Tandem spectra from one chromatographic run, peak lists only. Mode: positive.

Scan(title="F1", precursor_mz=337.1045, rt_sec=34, ms2=[(337.104, 100), (173.957, 9), (335.201, 9), (317.164, 8), (230.143, 7), (214.876, 7), (305.905, 7), (99.986, 6), (175.995, 6), (262.077, 6), (113.058, 6), (136.039, 6), (251.039, 6), (263.002, 6), (317.134, 6), (229.981, 6), (254.090, 5), (265.156, 5)])

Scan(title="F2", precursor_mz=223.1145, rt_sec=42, ms2=[(176.106, 100), (177.109, 18), (158.096, 18), (119.072, 12), (130.064, 10), (223.113, 7), (118.064, 7), (117.061, 6), (178.096, 5), (120.080, 5), (155.075, 4), (86.101, 4), (105.044, 3), (216.981, 3), (131.002, 3), (159.099, 3), (154.969, 3), (178.118, 3)])

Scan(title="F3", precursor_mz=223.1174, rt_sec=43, ms2=[(176.106, 100), (158.096, 32), (177.107, 14), (119.073, 13), (120.081, 7), (118.066, 5), (130.064, 5), (143.072, 5), (147.078, 5), (109.100, 4), (176.997, 4), (180.893, 4), (213.990, 4), (218.039, 4), (107.048, 3), (115.053, 3), (178.115, 3), (190.962, 3)])

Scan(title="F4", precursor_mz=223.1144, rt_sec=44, ms2=[(176.107, 100), (177.107, 13), (119.074, 11), (158.092, 5), (84.042, 4), (81.072, 4), (94.064, 4), (204.102, 3), (131.046, 3), (148.110, 3), (115.056, 3), (118.064, 3), (130.064, 3), (172.941, 3), (120.083, 3), (198.007, 3), (110.100, 3), (136.933, 3)])

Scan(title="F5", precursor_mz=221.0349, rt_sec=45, ms2=[(176.107, 100), (158.091, 16), (141.081, 12), (119.075, 9), (118.064, 9), (161.103, 8), (170.024, 7), (176.047, 7), (177.113, 6), (165.097, 6), (84.961, 6), (131.047, 6), (105.034, 5), (178.085, 5), (216.130, 5), (163.027, 4), (211.046, 4), (144.077, 4)])

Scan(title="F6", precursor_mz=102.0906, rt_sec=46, ms2=[(102.091, 100), (88.022, 15), (79.017, 10), (90.947, 7)])

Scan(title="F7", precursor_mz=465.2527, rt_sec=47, ms2=[(155.081, 100), (127.086, 74), (310.178, 68), (252.134, 31), (213.122, 26), (195.111, 16), (465.252, 16), (311.183, 16), (188.011, 10), (167.115, 9), (273.064, 9), (321.072, 9), (295.930, 9), (120.080, 9), (233.066, 9), (213.089, 8), (287.097, 8), (447.251, 8)])

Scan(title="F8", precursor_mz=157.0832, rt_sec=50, ms2=[(157.080, 100), (106.987, 29), (125.003, 27), (133.000, 16), (147.047, 11), (111.113, 9), (90.949, 9), (131.083, 8), (116.978, 8), (116.933, 8), (151.928, 8), (97.005, 7), (153.970, 6)])

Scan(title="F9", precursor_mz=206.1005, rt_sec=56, ms2=[(188.071, 100), (146.059, 39), (159.090, 11), (144.080, 10), (189.074, 10), (118.065, 9), (170.061, 7), (188.042, 6), (115.054, 6), (143.073, 5), (186.957, 2), (130.064, 2), (181.015, 2), (132.082, 2)])

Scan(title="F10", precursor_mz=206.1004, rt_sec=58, ms2=[(188.070, 100), (146.059, 27), (189.074, 13), (144.081, 8), (159.089, 7), (143.073, 5), (118.065, 5), (132.081, 4), (147.063, 3), (170.060, 3), (142.067, 3)])

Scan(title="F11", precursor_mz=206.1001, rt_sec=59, ms2=[(188.070, 100), (146.059, 29), (189.074, 13), (118.065, 9), (159.091, 9), (144.079, 7), (132.079, 5), (143.072, 3), (147.062, 3), (115.052, 2), (170.061, 2)])

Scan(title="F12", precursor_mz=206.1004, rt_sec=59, ms2=[(188.070, 100), (146.059, 29), (189.074, 17), (144.080, 11), (118.064, 9), (159.092, 8), (170.060, 3), (132.078, 3), (142.066, 2)])

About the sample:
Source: Homo sapiens
Mass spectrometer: impact
Material: feces
Method: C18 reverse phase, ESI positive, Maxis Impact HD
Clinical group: healthy
Extract: ethanol-water (9:1)
Time: day 18
Title: Malawi Legume Study
Repository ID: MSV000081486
